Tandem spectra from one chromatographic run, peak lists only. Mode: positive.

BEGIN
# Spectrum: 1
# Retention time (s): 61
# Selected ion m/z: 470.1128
# m/z | rel. int.
100.084 | 35
107.057 | 35
150.013 | 45
155.990 | 52
159.985 | 30
174.001 | 65
178.012 | 106
180.027 | 30
196.024 | 428
197.027 | 45
198.040 | 111
210.041 | 410
211.045 | 57
214.036 | 1000
215.040 | 97
216.035 | 49
228.053 | 214
229.056 | 24
END

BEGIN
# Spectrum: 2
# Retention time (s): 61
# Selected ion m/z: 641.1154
# m/z | rel. int.
100.083 | 54
150.015 | 45
171.987 | 115
178.013 | 110
189.998 | 419
196.024 | 232
210.041 | 1000
210.132 | 45
211.045 | 88
212.039 | 45
214.036 | 130
224.147 | 113
225.056 | 73
228.053 | 349
229.056 | 34
239.074 | 33
257.087 | 119
344.159 | 35
352.164 | 73
355.250 | 37
366.182 | 40
384.193 | 93
414.047 | 57
416.043 | 44
465.257 | 46
606.373 | 55
638.399 | 371
639.403 | 145
END

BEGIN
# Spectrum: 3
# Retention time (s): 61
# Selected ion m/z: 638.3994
# m/z | rel. int.
142.098 | 95
171.986 | 147
178.013 | 106
189.998 | 524
196.025 | 224
210.041 | 1000
210.130 | 47
211.045 | 81
214.036 | 116
224.148 | 268
225.056 | 101
228.053 | 351
239.073 | 72
255.071 | 49
257.086 | 171
352.164 | 149
366.182 | 81
368.211 | 81
384.194 | 227
414.050 | 63
437.192 | 57
465.256 | 79
479.268 | 64
536.363 | 47
606.375 | 127
620.388 | 52
636.384 | 194
638.398 | 958
END

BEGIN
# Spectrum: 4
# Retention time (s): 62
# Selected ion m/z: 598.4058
# m/z | rel. int.
84.997 | 482
86.000 | 20
100.083 | 404
101.087 | 30
103.011 | 28
142.099 | 249
143.102 | 22
171.081 | 387
172.085 | 32
199.078 | 481
200.082 | 49
210.131 | 54
224.148 | 44
298.155 | 33
298.189 | 132
299.192 | 23
312.171 | 20
326.186 | 1000
327.190 | 176
328.189 | 22
439.275 | 21
END

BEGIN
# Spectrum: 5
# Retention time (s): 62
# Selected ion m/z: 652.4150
# m/z | rel. int.
142.099 | 26
157.022 | 16
210.131 | 29
224.149 | 107
225.151 | 16
239.074 | 201
240.077 | 22
241.052 | 22
246.131 | 38
253.091 | 23
255.070 | 67
262.127 | 17
264.144 | 17
271.102 | 112
355.253 | 25
366.182 | 318
367.184 | 59
368.159 | 82
369.163 | 19
380.197 | 20
398.209 | 81
479.270 | 245
480.274 | 68
495.264 | 39
620.389 | 171
621.393 | 48
650.400 | 170
652.414 | 1000
END

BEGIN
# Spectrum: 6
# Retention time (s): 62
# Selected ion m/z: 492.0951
# m/z | rel. int.
214.035 | 25
222.002 | 38
250.036 | 106
251.043 | 55
252.016 | 42
268.047 | 22
420.139 | 52
456.117 | 1000
457.120 | 196
458.114 | 330
459.117 | 24
END

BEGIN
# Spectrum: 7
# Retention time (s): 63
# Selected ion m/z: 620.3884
# m/z | rel. int.
125.966 | 29
224.148 | 45
239.074 | 154
269.924 | 36
287.936 | 39
289.932 | 46
291.926 | 39
329.949 | 37
331.943 | 94
351.950 | 66
353.948 | 32
366.180 | 140
373.957 | 34
393.964 | 183
395.959 | 41
413.971 | 131
415.967 | 123
455.983 | 157
457.980 | 52
475.990 | 201
477.986 | 365
478.984 | 34
479.269 | 61
540.004 | 1000
541.007 | 111
558.014 | 330
559.016 | 29
620.388 | 346
END

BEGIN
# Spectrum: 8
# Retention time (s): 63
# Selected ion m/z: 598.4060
# m/z | rel. int.
84.997 | 471
86.001 | 21
100.083 | 403
101.086 | 30
103.010 | 39
142.099 | 295
143.102 | 25
171.081 | 481
172.085 | 34
189.092 | 20
199.078 | 513
200.082 | 48
224.149 | 31
298.154 | 37
298.190 | 153
299.193 | 26
312.171 | 21
326.186 | 1000
327.190 | 193
328.191 | 22
374.133 | 44
408.095 | 43
439.274 | 23
END

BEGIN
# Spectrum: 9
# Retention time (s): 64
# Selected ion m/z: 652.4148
# m/z | rel. int.
139.013 | 17
142.099 | 30
157.025 | 16
210.133 | 25
224.148 | 114
225.152 | 24
239.074 | 215
240.078 | 26
246.133 | 52
253.090 | 31
255.070 | 34
264.143 | 26
271.102 | 119
272.107 | 14
355.251 | 24
366.181 | 330
367.183 | 60
368.162 | 65
380.196 | 26
398.208 | 92
399.214 | 26
479.269 | 255
480.271 | 68
495.263 | 24
620.388 | 191
621.393 | 63
650.398 | 127
652.415 | 1000
END

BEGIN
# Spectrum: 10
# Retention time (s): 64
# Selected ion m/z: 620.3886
# m/z | rel. int.
224.149 | 55
239.074 | 224
269.924 | 33
287.937 | 33
289.932 | 60
291.926 | 34
311.938 | 33
331.945 | 111
333.941 | 36
351.952 | 71
353.947 | 45
366.182 | 190
367.185 | 33
373.958 | 39
393.964 | 198
395.962 | 37
413.971 | 117
415.967 | 134
455.983 | 176
457.979 | 53
475.990 | 184
477.985 | 357
478.981 | 39
479.268 | 92
540.005 | 1000
541.006 | 99
558.015 | 309
620.388 | 409
END

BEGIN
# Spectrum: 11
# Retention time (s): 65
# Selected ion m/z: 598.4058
# m/z | rel. int.
84.997 | 534
86.001 | 29
100.083 | 391
101.086 | 26
103.010 | 44
142.099 | 303
143.102 | 27
171.080 | 448
172.084 | 49
199.078 | 537
200.081 | 62
224.148 | 29
298.153 | 30
298.190 | 149
299.193 | 29
312.170 | 20
326.186 | 1000
327.189 | 195
328.192 | 27
374.133 | 49
408.095 | 63
410.094 | 30
439.276 | 31
END

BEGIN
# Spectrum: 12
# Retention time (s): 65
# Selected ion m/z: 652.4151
# m/z | rel. int.
124.996 | 15
139.013 | 16
142.099 | 26
157.025 | 25
210.131 | 30
224.148 | 127
225.151 | 17
239.074 | 239
240.076 | 21
241.053 | 16
246.132 | 54
253.091 | 17
255.070 | 34
271.102 | 122
355.251 | 24
366.181 | 314
367.184 | 59
368.162 | 70
380.195 | 24
398.209 | 97
399.210 | 20
479.268 | 271
480.272 | 65
495.263 | 35
620.389 | 181
621.391 | 69
650.398 | 141
652.415 | 1000
END

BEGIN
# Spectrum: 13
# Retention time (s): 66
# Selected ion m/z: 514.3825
# m/z | rel. int.
86.065 | 305
87.068 | 23
100.083 | 417
101.087 | 36
142.099 | 150
146.094 | 63
156.116 | 1000
157.119 | 101
186.129 | 182
187.131 | 24
200.146 | 613
201.150 | 75
214.126 | 151
214.163 | 165
215.165 | 21
228.144 | 670
229.147 | 86
242.160 | 154
243.163 | 40
301.237 | 25
341.236 | 30
END

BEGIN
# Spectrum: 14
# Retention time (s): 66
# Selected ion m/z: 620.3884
# m/z | rel. int.
125.965 | 35
224.149 | 66
239.074 | 236
269.925 | 43
289.932 | 57
291.928 | 42
311.937 | 35
331.944 | 103
351.951 | 79
353.947 | 42
366.181 | 221
367.184 | 38
373.957 | 39
393.964 | 230
413.971 | 144
415.967 | 141
455.983 | 185
457.979 | 62
475.990 | 213
477.985 | 377
478.985 | 43
479.270 | 106
540.004 | 1000
541.006 | 119
558.016 | 333
559.019 | 46
617.330 | 55
620.388 | 505
END

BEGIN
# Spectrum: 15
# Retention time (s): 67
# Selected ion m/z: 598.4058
# m/z | rel. int.
84.997 | 380
100.083 | 357
101.086 | 40
103.010 | 38
142.099 | 255
143.102 | 38
156.116 | 21
171.081 | 406
172.084 | 37
199.078 | 534
200.081 | 56
210.131 | 42
214.164 | 24
224.148 | 177
225.150 | 28
298.154 | 29
298.191 | 166
299.193 | 24
312.169 | 38
324.169 | 28
326.186 | 1000
327.190 | 164
328.193 | 23
374.132 | 32
408.095 | 69
410.090 | 25
439.279 | 25
END

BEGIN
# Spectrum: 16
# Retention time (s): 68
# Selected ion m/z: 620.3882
# m/z | rel. int.
125.966 | 38
224.148 | 84
239.074 | 240
269.925 | 35
289.931 | 68
290.916 | 40
331.945 | 114
351.950 | 77
353.947 | 43
366.181 | 208
367.186 | 43
373.955 | 39
393.963 | 228
395.962 | 38
413.971 | 153
415.966 | 141
455.983 | 194
457.980 | 57
475.990 | 210
477.985 | 383
478.987 | 46
479.270 | 94
540.004 | 1000
541.007 | 121
558.015 | 331
559.018 | 38
617.330 | 39
620.388 | 452
END

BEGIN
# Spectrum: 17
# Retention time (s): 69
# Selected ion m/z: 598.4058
# m/z | rel. int.
84.997 | 331
100.083 | 376
101.085 | 28
114.028 | 26
142.099 | 237
152.047 | 38
156.116 | 25
169.065 | 71
171.081 | 366
172.084 | 39
197.062 | 37
199.078 | 411
200.082 | 52
210.131 | 90
214.164 | 37
224.112 | 48
224.148 | 1000
225.152 | 153
234.085 | 32
242.159 | 31
296.175 | 47
298.153 | 27
298.189 | 115
324.171 | 116
326.186 | 766
327.189 | 183
408.096 | 36
456.271 | 39
END

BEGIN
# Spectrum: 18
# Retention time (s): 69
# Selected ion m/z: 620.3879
# m/z | rel. int.
224.148 | 77
239.074 | 224
269.924 | 36
287.936 | 32
289.931 | 55
290.917 | 39
329.948 | 32
331.944 | 112
351.952 | 66
353.948 | 54
366.181 | 183
367.184 | 36
373.957 | 32
393.964 | 199
395.961 | 33
413.971 | 118
415.967 | 126
455.984 | 190
457.978 | 59
475.990 | 207
477.985 | 363
478.985 | 39
479.272 | 86
540.004 | 1000
541.006 | 117
558.015 | 335
559.018 | 37
620.387 | 422
END

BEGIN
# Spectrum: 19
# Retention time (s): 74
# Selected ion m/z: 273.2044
# m/z | rel. int.
79.023 | 30
85.070 | 113
100.083 | 155
105.041 | 58
106.043 | 33
137.071 | 36
142.099 | 1000
143.061 | 42
143.104 | 74
198.061 | 68
216.073 | 65
271.076 | 38
END

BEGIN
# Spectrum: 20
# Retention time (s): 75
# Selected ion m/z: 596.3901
# m/z | rel. int.
82.981 | 76
84.997 | 357
100.083 | 506
101.086 | 39
103.011 | 29
142.099 | 333
143.046 | 45
156.116 | 56
169.065 | 141
171.081 | 341
197.062 | 108
199.078 | 435
200.082 | 34
210.131 | 76
216.083 | 37
224.113 | 38
224.148 | 835
225.152 | 124
242.159 | 47
270.158 | 45
296.175 | 146
298.153 | 156
298.190 | 142
312.168 | 29
324.171 | 266
325.174 | 58
326.186 | 1000
327.190 | 116
END

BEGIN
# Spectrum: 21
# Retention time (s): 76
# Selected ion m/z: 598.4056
# m/z | rel. int.
82.981 | 69
84.997 | 546
86.000 | 40
100.083 | 726
101.086 | 41
103.010 | 38
142.099 | 417
143.046 | 46
156.116 | 84
169.065 | 175
171.081 | 438
197.062 | 109
199.078 | 476
200.081 | 61
210.133 | 58
214.163 | 148
224.148 | 655
225.153 | 91
242.160 | 117
270.156 | 50
296.173 | 106
298.154 | 169
298.189 | 170
312.169 | 39
324.171 | 216
326.186 | 1000
327.190 | 227
328.194 | 40
END

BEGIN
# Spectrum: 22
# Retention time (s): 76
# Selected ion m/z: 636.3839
# m/z | rel. int.
100.083 | 53
113.032 | 37
140.992 | 30
142.098 | 63
214.163 | 60
224.148 | 158
239.075 | 44
242.161 | 65
246.132 | 54
255.070 | 395
256.074 | 51
280.139 | 61
352.165 | 44
355.251 | 52
382.177 | 350
383.179 | 78
384.188 | 32
408.093 | 70
410.092 | 31
479.272 | 49
495.264 | 188
496.267 | 37
505.363 | 31
507.305 | 28
597.111 | 39
599.103 | 36
634.401 | 97
636.383 | 1000
END

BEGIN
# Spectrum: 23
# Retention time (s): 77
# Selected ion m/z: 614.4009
# m/z | rel. int.
84.997 | 30
100.083 | 114
100.994 | 37
142.099 | 74
156.117 | 50
166.011 | 48
171.080 | 22
171.985 | 26
184.023 | 161
185.027 | 22
187.077 | 39
189.998 | 37
196.115 | 85
198.040 | 147
199.043 | 22
199.079 | 38
210.132 | 164
215.075 | 26
224.114 | 24
224.148 | 1000
225.152 | 162
242.159 | 25
312.170 | 86
326.185 | 42
342.182 | 102
343.188 | 23
467.307 | 29
END

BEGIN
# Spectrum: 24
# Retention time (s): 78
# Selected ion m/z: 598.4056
# m/z | rel. int.
82.981 | 61
84.997 | 580
86.066 | 51
100.083 | 684
142.099 | 410
143.046 | 39
143.101 | 40
156.117 | 81
157.063 | 50
169.064 | 126
171.081 | 494
196.114 | 43
197.062 | 93
199.078 | 572
200.080 | 66
210.131 | 48
214.163 | 84
224.148 | 369
225.151 | 57
242.160 | 66
270.157 | 70
296.174 | 97
298.154 | 193
298.189 | 161
299.155 | 53
324.170 | 164
326.186 | 1000
327.189 | 206
END

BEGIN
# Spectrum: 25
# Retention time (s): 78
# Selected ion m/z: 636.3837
# m/z | rel. int.
100.083 | 73
113.031 | 156
214.164 | 78
224.148 | 198
225.058 | 82
239.075 | 89
242.159 | 75
255.069 | 315
280.141 | 115
352.165 | 114
366.179 | 67
382.177 | 304
383.179 | 64
394.211 | 91
408.094 | 515
409.098 | 145
410.092 | 262
479.268 | 116
495.265 | 183
505.362 | 142
507.300 | 62
597.110 | 329
598.116 | 153
599.107 | 218
600.111 | 63
633.271 | 81
634.404 | 246
636.383 | 1000
END

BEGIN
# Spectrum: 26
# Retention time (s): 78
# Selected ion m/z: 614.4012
# m/z | rel. int.
84.997 | 85
98.030 | 43
100.083 | 156
142.098 | 65
156.116 | 100
157.063 | 46
166.011 | 177
171.080 | 55
171.985 | 70
184.023 | 743
185.026 | 94
185.061 | 65
187.077 | 39
189.997 | 221
196.115 | 148
198.040 | 620
199.043 | 94
199.079 | 49
210.132 | 335
224.148 | 1000
225.152 | 151
230.123 | 41
240.144 | 56
284.172 | 42
312.170 | 256
326.186 | 66
342.182 | 115
467.306 | 79
END

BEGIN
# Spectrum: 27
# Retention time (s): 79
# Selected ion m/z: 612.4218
# m/z | rel. int.
84.997 | 160
98.030 | 58
100.083 | 212
156.116 | 155
157.064 | 97
166.011 | 323
171.986 | 112
184.023 | 1000
185.027 | 102
185.061 | 131
189.998 | 290
196.114 | 142
198.040 | 910
199.043 | 90
199.078 | 68
210.131 | 501
211.134 | 65
212.110 | 53
224.148 | 755
225.152 | 66
230.121 | 76
240.145 | 74
312.170 | 332
313.174 | 69
342.181 | 93
343.212 | 53
354.220 | 55
467.306 | 85
END

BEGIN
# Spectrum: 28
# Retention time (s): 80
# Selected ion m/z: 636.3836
# m/z | rel. int.
113.032 | 435
210.132 | 153
224.149 | 178
225.057 | 132
239.074 | 185
255.071 | 394
266.198 | 119
280.139 | 339
352.164 | 300
382.177 | 285
393.305 | 156
394.214 | 404
408.094 | 740
409.099 | 204
410.092 | 390
479.267 | 210
495.265 | 198
505.361 | 343
506.365 | 135
507.302 | 205
597.110 | 495
598.112 | 273
599.107 | 436
633.085 | 107
633.276 | 164
634.280 | 124
634.403 | 625
636.384 | 1000
END

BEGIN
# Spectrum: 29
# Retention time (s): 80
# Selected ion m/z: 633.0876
# m/z | rel. int.
100.083 | 88
113.032 | 548
210.131 | 125
211.982 | 111
224.147 | 135
225.059 | 127
239.073 | 115
255.070 | 192
266.198 | 151
280.140 | 280
352.164 | 298
382.177 | 147
393.305 | 279
394.213 | 401
395.216 | 95
408.094 | 1000
409.098 | 176
410.093 | 298
479.268 | 174
495.265 | 120
505.361 | 520
506.362 | 116
507.302 | 174
597.108 | 821
598.112 | 219
599.107 | 289
600.106 | 74
633.089 | 157
END

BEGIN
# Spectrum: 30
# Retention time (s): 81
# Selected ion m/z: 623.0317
# m/z | rel. int.
224.149 | 52
239.074 | 224
287.936 | 38
289.932 | 63
290.915 | 36
331.944 | 102
333.940 | 37
351.952 | 62
353.947 | 36
366.181 | 153
367.185 | 46
373.958 | 34
393.964 | 196
395.959 | 37
413.971 | 126
415.967 | 114
455.983 | 167
457.979 | 52
475.990 | 169
477.986 | 306
478.984 | 38
479.269 | 72
540.004 | 824
541.006 | 101
558.015 | 269
620.388 | 299
621.391 | 140
623.032 | 1000
END

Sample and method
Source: Moorena bouillonii
Mass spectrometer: impact HD
Extract: dichloromethane-methanol (2:1)
Shrimp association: shrimp
Material: cyanobacterial biomass
Setting: Paracel Islands
Latitude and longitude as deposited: 16.85 N, 112.35 E
Title: Moorena bouillonii extracts
Tags: Cyanobacterium, Moorena bouillonii
